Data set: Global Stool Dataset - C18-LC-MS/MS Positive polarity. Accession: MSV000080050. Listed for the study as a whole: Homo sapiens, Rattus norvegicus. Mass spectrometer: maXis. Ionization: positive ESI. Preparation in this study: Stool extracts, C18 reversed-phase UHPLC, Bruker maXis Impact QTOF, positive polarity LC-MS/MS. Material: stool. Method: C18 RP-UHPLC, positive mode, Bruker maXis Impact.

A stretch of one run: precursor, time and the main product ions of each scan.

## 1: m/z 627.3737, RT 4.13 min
- ++++ above 50% of base peak: 245.114; 270.182
- +++ 15-50%: 143.118; 171.113; 225.163; 271.185
- ++ 4-15%: 136.076; 144.119; 166.091; 185.165; 215.135; 229.155; 246.116; 250.113; 267.088; 268.131; 284.203; 320.162; 327.145; 383.269; 569.321; 625.316

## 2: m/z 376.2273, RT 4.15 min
- ++++ above 50% of base peak: 120.082
- +++ 15-50%: 172.116; 217.138
- ++ 4-15%: 103.056; 104.055; 110.072; 144.083; 164.067; 165.054; 168.101; 169.136; 171.080; 172.076; 180.098; 188.070; 212.101; 219.151; 229.150; 231.113; 263.140; 279.169; 319.167

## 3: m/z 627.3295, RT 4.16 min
- ++++ above 50% of base peak: 627.328
- ++ 4-15%: 120.084; 171.114; 245.115; 270.183; 569.317; 570.313
- + below 4%: 116.072; 136.075; 140.079; 143.119; 156.075; 159.082; 180.103; 184.070; 225.166; 229.152; 246.121; 251.097; 271.183; 334.148; 625.273

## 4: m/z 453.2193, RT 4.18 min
- ++++ above 50% of base peak: 150.057
- +++ 15-50%: 152.072; 159.093; 263.120; 281.132; 287.142
- ++ 4-15%: 122.061; 130.067; 132.082; 134.061; 144.083; 151.060; 157.077; 170.064; 180.103; 249.103; 290.127; 301.100; 304.169; 318.125; 319.112; 336.139

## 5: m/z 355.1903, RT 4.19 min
- ++++ above 50% of base peak: 196.099
- +++ 15-50%: 180.067
- ++ 4-15%: 126.092; 136.076; 138.056; 152.072; 164.073; 166.051; 180.102; 184.062; 197.103; 198.077; 199.184; 212.092
- + below 4%: 148.040; 150.089; 181.066; 199.079; 261.167

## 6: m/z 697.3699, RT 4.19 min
- ++++ above 50% of base peak: 697.368
- +++ 15-50%: 182.084
- ++ 4-15%: 120.083; 130.087; 136.078; 139.040; 164.072; 168.104; 173.130; 180.104; 185.095; 211.150; 213.167; 243.139; 273.129; 293.183; 347.170; 368.166; 386.148; 406.208; 695.316; 695.356

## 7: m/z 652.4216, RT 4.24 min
- ++++ above 50% of base peak: 133.088; 182.084; 344.179
- +++ 15-50%: 136.077; 164.072; 165.075; 166.087; 177.116; 180.101; 183.088; 307.172; 308.168; 343.168; 345.178; 485.258; 512.238
- ++ 4-15%: 120.084; 266.109; 331.168; 356.125; 513.254; 652.431

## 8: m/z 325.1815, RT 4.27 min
- ++++ above 50% of base peak: 136.078; 164.073
- +++ 15-50%: 182.083
- ++ 4-15%: 126.093; 137.081; 165.075

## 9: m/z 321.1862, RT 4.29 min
- ++++ above 50% of base peak: 196.099
- +++ 15-50%: 178.088
- ++ 4-15%: 108.081; 122.097; 124.081; 126.093; 132.082; 136.078; 137.062; 137.085; 150.094; 160.077; 180.105; 182.120; 197.105; 234.112; 248.132; 321.183
- + below 4%: 174.094; 230.121; 276.163; 319.168

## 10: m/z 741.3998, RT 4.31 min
- ++++ above 50% of base peak: 741.402
- ++ 4-15%: 110.073; 129.103; 136.075; 156.077; 180.104; 182.082; 187.079; 195.084; 215.141; 220.094; 228.117; 245.185; 251.098; 269.170; 311.194; 315.188; 331.126; 344.175; 358.141; 440.259; 739.293

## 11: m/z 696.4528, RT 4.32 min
- ++++ above 50% of base peak: 133.089
- +++ 15-50%: 177.115; 679.422
- ++ 4-15%: 131.073; 134.093; 175.100; 179.130; 180.104; 221.144; 223.158; 250.159; 265.168; 309.197; 359.186; 397.254; 680.424; 696.456
- + below 4%: 157.089; 178.119; 215.145; 219.128; 327.204

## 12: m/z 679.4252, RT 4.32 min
- ++++ above 50% of base peak: 343.171
- +++ 15-50%: 133.088; 344.175
- ++ 4-15%: 177.115; 180.104; 510.234; 511.238; 512.247
- + below 4%: 134.091; 175.099; 221.137

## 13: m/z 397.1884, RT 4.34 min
- ++++ above 50% of base peak: 190.092; 351.182
- +++ 15-50%: 118.069; 164.074; 352.183
- ++ 4-15%: 117.073; 130.068; 131.076; 144.084; 146.100; 191.094; 397.187
- + below 4%: 162.095; 353.185

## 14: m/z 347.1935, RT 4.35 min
- ++++ above 50% of base peak: 147.047
- +++ 15-50%: 161.063; 347.195
- ++ 4-15%: 105.073; 123.045; 128.065; 137.061; 148.050; 155.087; 180.107; 195.088; 213.097; 235.118; 237.101; 247.144; 251.113; 251.149; 277.092; 293.162; 295.100; 327.107; 329.194

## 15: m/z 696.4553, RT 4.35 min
- ++++ above 50% of base peak: 133.089; 177.116; 351.180; 397.186
- +++ 15-50%: 120.083; 157.094; 201.127; 215.142; 221.142; 225.136; 243.140; 276.138; 284.167; 300.152; 341.114; 343.179; 347.186; 387.084; 392.182; 412.245; 419.168; 513.233

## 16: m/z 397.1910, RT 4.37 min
- ++++ above 50% of base peak: 190.092; 351.182
- +++ 15-50%: 118.069; 164.075; 352.183
- ++ 4-15%: 117.073; 130.068; 131.076; 144.085; 146.100; 162.095; 191.094; 353.186; 397.187
- + below 4%: 235.113

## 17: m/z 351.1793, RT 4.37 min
- ++++ above 50% of base peak: 196.101
- +++ 15-50%: 120.085; 136.079; 137.085
- ++ 4-15%: 129.105; 135.071; 143.040; 150.094; 163.038; 164.077; 166.090; 175.124; 187.099; 190.092; 191.087; 192.103; 205.109; 207.120; 219.122; 238.057; 246.087; 351.183

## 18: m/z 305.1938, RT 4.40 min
- ++++ above 50% of base peak: 180.106
- +++ 15-50%: 138.095
- ++ 4-15%: 120.084; 121.091; 162.096; 181.110; 243.119
- + below 4%: 134.098; 135.108; 244.125

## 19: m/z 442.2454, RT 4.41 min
- ++++ above 50% of base peak: 299.147; 317.158
- +++ 15-50%: 120.086; 300.149
- ++ 4-15%: 136.081; 138.059; 138.097; 150.059; 166.090; 173.133; 177.101; 180.107; 185.172; 195.119; 213.122; 213.165; 240.133; 281.135; 297.135; 318.159; 319.168; 439.262

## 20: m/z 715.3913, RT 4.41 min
- ++++ above 50% of base peak: 180.107; 715.391
- +++ 15-50%: 136.081; 229.155; 266.123; 305.195; 311.176; 697.285
- ++ 4-15%: 133.060; 183.114; 243.136; 244.101; 263.147; 295.069; 331.134; 339.227; 345.169; 351.181; 372.177; 468.238; 553.256; 713.354

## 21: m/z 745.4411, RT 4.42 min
- ++++ above 50% of base peak: 745.441
- + below 4%: 133.090; 177.115; 180.106

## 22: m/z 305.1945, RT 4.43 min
- ++++ above 50% of base peak: 180.106
- +++ 15-50%: 138.095
- ++ 4-15%: 120.084; 121.091; 136.116; 162.096; 163.043; 181.109
- + below 4%: 110.098; 134.099; 136.082

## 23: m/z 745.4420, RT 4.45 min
- ++++ above 50% of base peak: 745.442
- + below 4%: 120.087; 129.108; 155.072; 180.108; 181.106; 187.115; 189.060; 224.147; 229.155; 234.095; 259.139; 281.128; 291.169; 315.147; 331.128; 355.168; 528.291; 645.182; 743.285; 743.306; 743.410

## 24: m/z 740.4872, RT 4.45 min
- ++++ above 50% of base peak: 133.089; 177.116
- +++ 15-50%: 126.091; 131.074; 180.109; 217.094; 221.146; 229.159; 246.146; 255.132; 305.197; 306.229; 309.194; 415.156; 421.202; 723.461; 738.252; 740.478
- ++ 4-15%: 129.107; 182.117; 291.178; 431.164

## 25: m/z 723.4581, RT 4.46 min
- ++++ above 50% of base peak: 133.089; 173.134; 180.105; 343.203; 351.183; 397.182
- +++ 15-50%: 120.084; 169.138; 212.109; 234.138; 277.135; 291.179; 296.073; 305.192; 336.156; 409.225; 412.249; 414.212; 433.127; 477.239; 720.368; 723.457

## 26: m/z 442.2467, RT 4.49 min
- ++++ above 50% of base peak: 299.148; 317.159
- +++ 15-50%: 120.083; 136.080; 300.151; 318.162
- ++ 4-15%: 119.053; 124.080; 130.072; 150.058; 166.090; 180.107; 184.079; 226.116; 239.121; 249.167; 281.137; 284.122; 292.127; 301.165; 315.144; 440.236

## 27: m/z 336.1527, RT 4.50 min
- ++++ above 50% of base peak: 136.080; 164.075
- +++ 15-50%: 180.108; 182.086
- ++ 4-15%: 124.082; 126.098; 138.097; 145.079; 150.100; 152.073; 160.083; 177.145; 194.120; 200.054; 210.119; 217.099; 247.126; 289.164; 336.152
- + below 4%: 121.103; 221.115; 230.127

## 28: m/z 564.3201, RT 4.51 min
- ++++ above 50% of base peak: 180.106; 254.124; 272.131; 564.320
- +++ 15-50%: 126.096; 164.078; 166.094; 168.105; 182.094; 212.114; 224.113; 226.114; 229.113; 250.194; 271.117; 273.136; 316.185; 336.145; 354.128; 387.208; 426.153; 474.289

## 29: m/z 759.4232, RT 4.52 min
- ++++ above 50% of base peak: 759.427
- +++ 15-50%: 136.077; 164.079; 180.106; 182.087
- ++ 4-15%: 129.103; 185.170; 187.122; 201.138; 234.157; 245.086; 268.131; 293.132; 305.195; 332.177; 339.197; 342.134; 348.125; 420.174; 420.267; 434.218; 625.303

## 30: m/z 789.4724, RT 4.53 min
- ++++ above 50% of base peak: 789.473
- + below 4%: 133.091; 155.073; 164.076; 177.115; 180.108; 182.089; 238.138
